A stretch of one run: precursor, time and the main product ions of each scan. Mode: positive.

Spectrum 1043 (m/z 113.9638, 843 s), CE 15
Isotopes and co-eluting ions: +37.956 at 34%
strong (>30%): 102.049 102.553 103.586 109.146
medium (5-30%): 103.488 111.683 113.965

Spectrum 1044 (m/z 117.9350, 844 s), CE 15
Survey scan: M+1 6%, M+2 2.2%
strong (>30%): 116.710 118.084

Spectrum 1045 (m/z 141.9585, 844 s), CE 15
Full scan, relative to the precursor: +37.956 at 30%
strong (>30%): 111.248 126.037

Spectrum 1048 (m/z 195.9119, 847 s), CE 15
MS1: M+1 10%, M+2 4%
strong (>30%): 108.051 115.940 117.097 118.152 120.909 120.952 136.099 138.015 154.042 154.093 154.973 158.960 165.147 171.981 173.079 176.081 177.935 180.077
medium (5-30%): 114.937 114.960 136.932 190.871 193.928

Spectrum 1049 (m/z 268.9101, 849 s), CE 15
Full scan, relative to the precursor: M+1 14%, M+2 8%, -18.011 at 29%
strong (>30%): 132.904 151.911 172.870 187.857 210.881 241.897
medium (5-30%): 102.968 126.877 131.922 140.909 150.917 151.921 152.037 156.891 157.892 166.938 168.923 172.860 174.901 185.882 190.933 196.802 212.864 215.888 220.821 228.884 264.805 265.796

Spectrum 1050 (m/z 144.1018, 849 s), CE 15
strong (>30%): 144.100

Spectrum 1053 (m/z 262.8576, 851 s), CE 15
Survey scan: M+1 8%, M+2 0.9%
strong (>30%): 133.912 157.171 209.871
medium (5-30%): 107.135 107.875 122.970 132.905 150.918 151.923 152.067 153.970 160.887 168.923 169.930 174.225 177.015 178.911 179.919 184.883 192.091 195.153 195.821 204.829 206.835 207.052 212.153 244.795 250.184

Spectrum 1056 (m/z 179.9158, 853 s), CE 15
strong (>30%): 100.934 121.064 138.966 144.969 145.028 168.925

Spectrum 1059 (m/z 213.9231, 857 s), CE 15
strong (>30%): 112.952 113.963 125.957 133.086 133.903 150.915 204.828 206.819 209.874

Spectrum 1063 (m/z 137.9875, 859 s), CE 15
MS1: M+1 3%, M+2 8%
strong (>30%): 100.369 103.491 109.427 118.874 121.756
medium (5-30%): 106.164 128.698

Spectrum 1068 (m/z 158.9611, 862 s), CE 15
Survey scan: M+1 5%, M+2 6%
strong (>30%): 112.544 119.282 136.666 139.333

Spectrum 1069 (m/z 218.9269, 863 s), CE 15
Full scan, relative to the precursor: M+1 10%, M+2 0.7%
strong (>30%): 126.048 128.062 132.903 133.910 140.874 148.913 154.889 156.888 167.918

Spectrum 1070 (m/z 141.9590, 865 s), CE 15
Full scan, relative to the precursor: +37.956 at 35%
strong (>30%): 102.056

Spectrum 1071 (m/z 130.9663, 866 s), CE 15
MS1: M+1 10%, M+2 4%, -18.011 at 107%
strong (>30%): 102.034

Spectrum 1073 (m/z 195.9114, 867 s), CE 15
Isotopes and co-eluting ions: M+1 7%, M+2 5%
strong (>30%): 109.051 120.952 121.044 122.963 137.058 140.948 147.194 160.937 173.162 180.171 186.046
medium (5-30%): 104.958 114.977 131.930 140.958 147.819 158.896 172.861 174.095 183.100 189.956

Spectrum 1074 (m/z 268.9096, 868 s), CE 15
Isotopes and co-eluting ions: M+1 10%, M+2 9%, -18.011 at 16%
strong (>30%): 113.963 130.050 133.905 135.869 148.924 166.935 167.872 167.915 173.870 183.989 189.849 191.014 195.914 199.130 200.930 209.871 212.016 212.872 212.999 220.887 235.975 241.804 263.801

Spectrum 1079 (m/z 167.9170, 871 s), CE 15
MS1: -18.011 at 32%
strong (>30%): 112.957 128.500 152.058 161.069

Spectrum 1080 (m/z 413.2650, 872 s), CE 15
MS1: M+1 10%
strong (>30%): 140.918 171.007 184.014 189.867 202.919 211.852 233.837 240.925 247.799 247.943 264.798 264.804 277.828 281.800 285.859 293.823 298.799 300.824 311.832 314.801 316.858 333.041 341.305 356.809 357.321 396.758 403.324 413.264

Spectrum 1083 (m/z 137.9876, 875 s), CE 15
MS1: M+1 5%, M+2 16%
strong (>30%): 102.921 106.851 123.957 136.022

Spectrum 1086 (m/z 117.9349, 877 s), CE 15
strong (>30%): 118.086

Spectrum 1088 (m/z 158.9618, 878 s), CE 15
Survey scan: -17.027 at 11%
strong (>30%): 101.081 113.963 118.896 125.888 126.921 134.015 137.916

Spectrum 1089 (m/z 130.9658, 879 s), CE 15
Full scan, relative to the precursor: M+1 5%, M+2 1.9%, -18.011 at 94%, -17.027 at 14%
strong (>30%): 115.962

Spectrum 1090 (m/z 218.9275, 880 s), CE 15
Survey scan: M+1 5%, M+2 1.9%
strong (>30%): 102.924 118.922 122.950 130.920 143.078 151.924 157.104
medium (5-30%): 121.104 129.056 132.976 150.034 193.934

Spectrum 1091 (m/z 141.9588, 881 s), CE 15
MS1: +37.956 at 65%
strong (>30%): 113.975

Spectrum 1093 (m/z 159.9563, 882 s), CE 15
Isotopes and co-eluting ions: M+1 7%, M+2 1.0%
strong (>30%): 122.971 128.062 130.139 135.017

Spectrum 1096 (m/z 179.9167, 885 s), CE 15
strong (>30%): 120.922 124.046 163.039

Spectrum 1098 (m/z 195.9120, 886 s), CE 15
strong (>30%): 110.073 112.966 115.972 120.954 133.908 152.870 155.872 168.932 172.183 175.221 178.078
medium (5-30%): 131.160

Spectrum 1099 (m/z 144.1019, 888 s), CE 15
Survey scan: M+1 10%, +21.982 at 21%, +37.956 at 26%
strong (>30%): 144.104
medium (5-30%): 102.012 128.070

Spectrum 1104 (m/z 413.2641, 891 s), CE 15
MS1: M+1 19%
strong (>30%): 239.015 242.795 249.832 266.833 268.808 274.798 275.801 276.767 302.349 304.799 310.878 311.840 318.738 323.276 326.799 327.874 336.241 336.768 339.800 339.826 339.912 355.765 402.386

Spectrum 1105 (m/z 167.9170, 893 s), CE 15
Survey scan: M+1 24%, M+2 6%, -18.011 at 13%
strong (>30%): 149.045

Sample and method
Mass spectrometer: Waters SYNAPT G2-S
